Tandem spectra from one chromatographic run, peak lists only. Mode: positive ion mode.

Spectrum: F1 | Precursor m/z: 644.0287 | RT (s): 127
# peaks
640.7700|100
637.3265|72
575.0878|63
547.8771|89
503.2474|76
453.1190|65
407.2541|96
381.0517|74
377.9514|59
371.8721|67
310.3590|57
257.1227|65
215.1348|59
197.1217|57
END

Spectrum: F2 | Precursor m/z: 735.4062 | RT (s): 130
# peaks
735.3997|84
664.3630|11
622.0414|12
586.7195|9
530.8519|9
373.2097|11
372.1938|20
371.1887|100
365.2191|16
358.8841|12
274.1393|9
267.1470|9
266.1557|14
169.0932|23
END

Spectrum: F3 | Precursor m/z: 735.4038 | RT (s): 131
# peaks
735.4084|75
423.8976|7
372.1966|14
371.1935|100
366.2151|8
365.2216|12
361.0365|6
337.2247|14
274.1368|16
267.1586|12
199.1075|10
196.1144|8
177.0874|6
169.0979|12
END

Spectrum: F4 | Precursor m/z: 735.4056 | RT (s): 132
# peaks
735.4065|100
665.3577|6
522.0591|7
393.0690|6
372.1929|20
371.1926|53
371.1511|8
337.2245|10
275.1519|6
274.1460|9
267.1566|7
266.1397|9
195.1108|6
169.0944|15
END

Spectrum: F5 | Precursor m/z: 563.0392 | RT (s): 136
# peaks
480.8804|4
434.2687|4
429.1985|4
363.0042|6
345.0088|5
336.0006|4
311.0165|7
295.0171|11
294.0175|10
293.0159|100
292.9747|10
284.0118|5
271.0305|14
156.0134|7
END

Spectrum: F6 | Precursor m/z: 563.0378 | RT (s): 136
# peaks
535.6188|5
519.5289|7
450.6640|6
442.3951|4
425.7935|5
390.9981|4
320.9489|5
311.0203|5
295.0068|18
294.0144|25
293.0139|100
287.1378|4
272.0356|6
271.0342|12
END

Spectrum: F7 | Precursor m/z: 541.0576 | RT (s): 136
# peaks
536.0312|7
486.2709|9
435.9680|7
434.9594|7
418.9838|10
400.4186|12
390.0117|7
304.9754|8
293.1149|6
272.0248|10
271.0330|100
250.0153|8
173.0409|7
156.0117|42
END

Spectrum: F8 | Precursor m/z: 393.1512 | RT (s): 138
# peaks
393.1478|100
390.6817|11
375.1457|21
358.0228|13
351.2568|10
314.9996|13
305.1296|18
300.1102|55
260.9547|10
246.1066|24
240.1036|12
222.2044|18
218.1011|21
216.0857|59
END

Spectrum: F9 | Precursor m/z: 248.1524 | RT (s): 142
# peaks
248.1526|100
230.2035|6
229.2029|37
227.1450|8
226.0925|8
225.0909|87
210.0675|13
156.1232|8
155.1164|27
131.0493|9
129.1402|14
119.0515|6
112.1129|12
92.0588|5
END

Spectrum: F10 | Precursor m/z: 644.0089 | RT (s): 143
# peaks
644.0071|100
641.3801|7
641.0090|14
587.3858|7
567.1481|8
554.1568|7
536.9953|7
496.2914|9
481.4077|9
405.1388|8
401.0539|8
326.1706|7
258.1516|7
199.1070|7
END

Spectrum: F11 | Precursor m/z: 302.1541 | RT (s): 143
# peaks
302.1497|37
286.1280|8
285.1220|100
257.1348|7
171.0641|6
170.0606|12
160.0958|12
159.0908|72
144.0768|5
132.0826|13
130.0671|8
117.0592|5
116.0579|5
114.0572|8
END

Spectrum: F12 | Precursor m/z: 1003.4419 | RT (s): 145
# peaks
1003.4349|78
962.6766|10
802.3344|10
800.3590|27
605.2619|10
500.2296|13
402.1815|17
343.1820|13
342.1653|100
270.1144|21
245.1111|44
195.1178|10
141.0688|9
138.0567|11
END

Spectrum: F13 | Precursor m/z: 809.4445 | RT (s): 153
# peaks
809.4335|100
713.8264|11
595.3060|15
582.3416|11
581.3389|10
473.2270|11
469.9789|12
383.2297|45
367.1959|22
337.0981|9
215.1388|67
199.1071|11
171.1155|13
167.0753|13
END

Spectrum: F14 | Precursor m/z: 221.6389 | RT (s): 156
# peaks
220.1309|4
213.1575|3
207.1207|5
206.1186|56
206.0714|8
198.9759|4
198.0063|4
149.0621|5
147.0303|3
146.0629|4
121.0650|11
117.0977|3
107.0496|100
100.0743|5
END

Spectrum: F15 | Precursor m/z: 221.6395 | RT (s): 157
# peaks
220.1365|3
207.1116|6
206.1166|27
199.9999|4
189.0047|2
157.0338|2
143.1071|2
121.0608|4
108.0506|11
107.0499|100
100.0896|2
93.0670|2
84.9627|3
84.0812|3
END

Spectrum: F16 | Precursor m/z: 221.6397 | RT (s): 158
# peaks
206.1206|50
200.0346|4
171.1447|6
150.0617|3
149.0631|8
145.0052|4
121.0773|6
121.0619|9
119.0510|4
116.0516|4
108.0513|10
107.0499|100
100.0776|5
78.1022|5
END

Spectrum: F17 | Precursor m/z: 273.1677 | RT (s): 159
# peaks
273.1684|100
266.9146|11
264.1460|8
253.0809|7
247.0546|8
224.9882|7
221.8879|8
202.0300|10
201.0416|8
194.0556|8
192.9611|7
169.0589|7
154.0715|11
132.8620|7
END

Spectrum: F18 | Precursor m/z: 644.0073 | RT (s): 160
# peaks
644.0131|100
640.9711|9
635.5422|9
587.3395|8
573.1765|9
490.6697|8
476.0624|9
397.0273|7
388.4217|9
351.1511|8
337.1155|8
288.0953|8
267.0789|7
213.1249|8
END

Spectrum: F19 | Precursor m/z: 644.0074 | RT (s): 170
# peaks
644.0067|100
629.9059|14
622.0374|9
586.5804|8
552.8179|9
500.0840|10
481.5229|8
467.9325|10
456.8705|9
456.7297|8
444.6530|11
433.9122|11
383.1426|8
181.0531|9
END

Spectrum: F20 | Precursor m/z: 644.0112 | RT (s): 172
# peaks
644.0126|100
642.3678|10
640.9996|17
621.9838|10
573.6708|10
503.0645|10
477.0403|10
466.1708|10
375.6887|11
325.0131|15
318.1056|10
291.9902|12
237.1299|11
200.0117|11
END

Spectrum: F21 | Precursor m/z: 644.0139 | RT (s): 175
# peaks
644.0061|100
641.8402|11
605.9837|12
589.7147|11
520.0095|10
513.5896|11
489.2486|10
448.2423|10
402.2304|10
304.1222|11
285.0851|10
266.1867|13
131.0078|10
86.0545|10
END

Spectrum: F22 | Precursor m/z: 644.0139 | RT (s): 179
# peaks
644.0082|100
527.1533|12
510.8611|11
464.1264|10
409.0646|11
399.0912|14
377.8918|9
375.8392|10
336.2299|12
329.3735|11
159.9010|14
150.0558|10
129.1032|11
84.0485|11
END

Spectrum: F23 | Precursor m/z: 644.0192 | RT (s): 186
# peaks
644.0100|100
623.0198|7
605.9122|8
556.4862|7
554.4692|7
531.3696|7
511.2925|7
458.3312|7
445.9841|7
378.1983|7
336.0885|7
214.1393|10
165.0864|7
148.0989|7
END

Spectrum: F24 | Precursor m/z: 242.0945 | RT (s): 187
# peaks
242.0927|100
238.0095|6
232.2451|7
222.0753|6
217.9384|6
215.0457|7
215.0239|12
214.0637|6
208.0658|9
192.0487|8
179.0039|6
175.0581|11
137.0571|12
97.9918|6
END

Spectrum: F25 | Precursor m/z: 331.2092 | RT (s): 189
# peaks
331.2097|100
329.1978|12
315.1512|3
287.1471|3
285.2247|3
284.9206|3
273.1441|3
264.9683|3
251.0988|4
219.0513|3
216.1016|3
167.0208|3
160.9921|4
149.0598|17
END

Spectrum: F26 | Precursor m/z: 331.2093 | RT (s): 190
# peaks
331.2100|100
329.1942|16
321.0821|3
285.1061|3
279.0164|2
277.9935|2
231.1291|3
210.0474|2
175.0916|2
162.0555|3
162.0037|3
150.0743|2
149.0590|13
139.0763|2
END

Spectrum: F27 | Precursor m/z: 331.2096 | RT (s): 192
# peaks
331.2084|100
329.1920|9
327.9818|2
297.9529|1
295.1263|1
277.2439|1
269.0107|1
207.0700|2
185.1288|2
163.0004|2
149.0608|17
123.0782|2
116.0708|1
105.0315|2
END

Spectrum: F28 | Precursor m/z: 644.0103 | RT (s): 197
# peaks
644.0079|100
642.3125|8
627.2849|8
597.1232|9
564.0210|9
541.0742|8
506.6633|8
500.4740|8
464.8388|9
454.6669|8
390.4647|10
362.2068|8
225.0492|12
221.0820|9
END

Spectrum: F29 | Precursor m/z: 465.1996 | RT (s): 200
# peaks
465.1953|100
462.1477|9
421.8161|9
413.1230|11
384.2712|14
314.9555|9
306.9487|9
271.0958|9
229.0710|9
225.7587|10
223.0887|10
197.1274|9
169.0783|9
97.1032|9
END

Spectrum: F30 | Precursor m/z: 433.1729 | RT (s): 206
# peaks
433.1695|100
421.0211|7
416.4866|8
406.7271|12
343.6853|8
339.0039|7
285.1707|8
233.0167|7
223.0892|7
220.0204|8
146.0611|7
114.0574|8
109.0689|7
99.9863|10
END

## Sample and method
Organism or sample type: Homo sapiens
Acquired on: impact
Material: feces
Time: day 18
Clinical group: healthy
Method: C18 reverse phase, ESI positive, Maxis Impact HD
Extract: ethanol-water (9:1)
Data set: Malawi Legume Study
Accession: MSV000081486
